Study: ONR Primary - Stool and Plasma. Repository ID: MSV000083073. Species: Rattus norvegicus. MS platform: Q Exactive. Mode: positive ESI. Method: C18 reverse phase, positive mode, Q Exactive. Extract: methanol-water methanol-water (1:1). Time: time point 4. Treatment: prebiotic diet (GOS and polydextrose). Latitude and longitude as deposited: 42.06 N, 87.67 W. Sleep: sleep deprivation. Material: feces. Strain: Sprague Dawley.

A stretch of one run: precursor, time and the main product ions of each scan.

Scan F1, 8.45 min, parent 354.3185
pic 95.016 / 100
pic 93.037 / 61
pic 79.022 / 59
pic 117.073 / 56
pic 131.089 / 44
pic 331.302 / 35
pic 71.086 / 25
pic 75.027 / 24
pic 77.006 / 23
pic 313.292 / 23
pic 61.011 / 17
pic 97.102 / 14
pic 107.053 / 13
pic 135.084 / 11
pic 149.099 / 9
pic 121.068 / 8
pic 354.316 / 7
pic 145.105 / 7
pic 91.058 / 7
pic 147.083 / 7
pic 94.041 / 6
pic 83.087 / 6
pic 99.063 / 6
pic 62.990 / 6

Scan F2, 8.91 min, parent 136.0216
pic 136.022 / 100
pic 109.076 / 8
pic 91.055 / 5
pic 116.076 / 5
pic 85.870 / 4
pic 68.050 / 3

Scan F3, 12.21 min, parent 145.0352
pic 122.020 / 100
pic 84.960 / 14
pic 121.966 / 12
pic 97.008 / 9
pic 145.035 / 5

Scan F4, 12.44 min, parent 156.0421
pic 113.964 / 100
pic 156.042 / 94
pic 72.938 / 71
pic 131.974 / 66
pic 90.948 / 32
pic 74.097 / 18
pic 115.964 / 12
pic 130.063 / 11
pic 114.965 / 9
pic 108.959 / 8
pic 132.976 / 7
pic 133.975 / 6
pic 132.958 / 5
